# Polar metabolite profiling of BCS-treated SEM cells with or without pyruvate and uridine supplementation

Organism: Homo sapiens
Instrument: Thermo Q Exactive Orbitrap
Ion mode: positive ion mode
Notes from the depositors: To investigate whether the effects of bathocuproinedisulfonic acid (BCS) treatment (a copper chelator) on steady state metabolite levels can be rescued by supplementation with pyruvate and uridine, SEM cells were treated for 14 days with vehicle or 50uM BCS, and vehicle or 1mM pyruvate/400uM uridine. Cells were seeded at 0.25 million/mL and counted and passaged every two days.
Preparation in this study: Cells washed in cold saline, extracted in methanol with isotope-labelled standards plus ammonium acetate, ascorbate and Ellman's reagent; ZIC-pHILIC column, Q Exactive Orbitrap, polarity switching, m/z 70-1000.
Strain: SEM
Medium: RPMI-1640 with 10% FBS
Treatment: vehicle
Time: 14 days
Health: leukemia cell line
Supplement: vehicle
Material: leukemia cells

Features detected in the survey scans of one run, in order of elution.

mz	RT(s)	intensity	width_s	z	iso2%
489.083	658	5.8e4	34	-	-
414.058	658	5.6e4	20	-	-
135.040	658	5.2e4	15	-	-
304.065	658	5.1e4	12	-	-
322.075	658	4.3e4	23	-	-
291.081	658	4.3e4	14	-	-
156.029	658	4.0e4	6	-	-
246.984	660	3.0e5	12	-	-
313.065	660	2.0e5	12	-	-
442.061	660	1.8e5	9	-	-
331.075	660	1.1e5	14	-	-
225.071	660	8.1e4	12	-	-
334.075	660	7.3e4	9	-	-
462.990	660	6.7e4	9	-	-
441.064	660	6.1e4	6	-	-
260.196	660	4.3e4	12	-	-
677.085	660	4.3e4	14	-	-
212.084	660	4.0e4	26	-	-
365.080	661	4.8e5	17	1	-
213.098	661	3.9e5	24	1	-
254.086	661	6.4e4	17	-	-
184.082	661	4.3e4	18	-	-
759.966	663	1.7e5	18	1	21
303.081	663	8.8e4	12	-	-
545.958	663	4.8e4	9	-	-
611.019	663	4.0e4	14	-	-
214.090	664	2.5e5	24	-	-
627.943	664	2.2e5	17	-	-
753.961	664	1.3e5	15	-	-
508.032	664	6.8e4	12	-	-
911.998	664	6.4e4	11	-	-
525.028	664	3.9e4	6	-	-
589.041	666	2.1e5	15	1	-
546.998	666	1.3e5	15	1	-
551.952	666	1.3e5	31	1	-
97.028	666	1.1e5	11	-	-
746.093	666	1.0e5	11	-	-
567.058	666	8.9e4	11	-	-
97.027	666	5.8e4	15	-	-
199.096	666	4.0e4	438	-	-
589.006	667	2.5e5	15	1	18
97.991	667	8.5e4	52	-	-
381.080	667	7.3e4	20	-	-
95.101	667	3.9e4	23	-	-
382.076	669	2.6e5	18	1	-
348.068	669	2.6e5	23	1	-
567.966	669	1.1e5	21	-	-
426.989	669	6.8e4	15	-	-
628.945	669	6.2e4	15	-	-
139.018	670	9.2e4	101	-	-
411.972	672	4.6e4	9	-	-
419.072	672	4.2e4	11	-	-
585.119	672	4.0e4	34	-	-
586.973	672	3.8e4	14	-	-
391.042	673	4.3e5	14	1	-
395.997	673	1.0e5	12	-	-
175.180	673	9.2e4	32	-	-
364.064	673	6.8e4	14	-	-
461.356	673	5.3e4	118	-	-
281.098	673	3.8e4	38	-	-
159.040	675	2.0e5	11	-	-
706.009	675	1.1e5	9	-	-
303.046	675	9.7e4	15	-	-
157.170	675	8.7e4	179	-	-
88.039	675	7.7e4	12	-	-
284.098	675	4.0e4	51	-	-
538.082	675	3.8e4	8	-	-
215.006	677	1.3e5	9	-	-
222.107	677	1.1e5	11	-	-
156.026	677	4.9e4	6	-	-
116.034	677	4.4e4	6	-	-
589.949	677	4.3e4	27	-	-
429.036	677	4.2e4	26	-	-
450.016	677	4.1e4	37	-	-
375.073	677	3.9e4	6	-	-
387.032	678	4.3e4	15	-	-
247.093	678	3.8e4	29	-	-
362.117	680	8.3e4	11	-	-
319.112	680	8.1e4	12	-	-
529.987	680	4.1e4	34	-	-
375.112	681	1.0e5	11	-	-
330.028	681	6.2e4	28	-	-
744.077	683	5.8e4	11	-	-
366.148	684	4.4e4	8	-	-
340.026	684	4.0e4	57	-	-
343.052	686	6.0e5	11	1	8
631.165	686	2.9e5	9	1	-
597.997	686	9.3e4	18	1	-
287.086	686	8.2e4	11	-	-
408.159	686	7.7e4	9	-	-
158.044	686	5.1e4	12	-	-
196.982	686	4.9e4	26	-	-
363.149	687	2.1e5	9	-	-
175.144	687	1.4e5	15	-	-
404.023	690	1.4e5	12	-	-
450.064	690	5.0e4	29	-	-
181.008	692	2.5e5	28	-	-
427.097	692	1.1e5	25	-	-
290.145	693	7.8e4	12	-	-
189.179	693	4.7e4	45	-	-
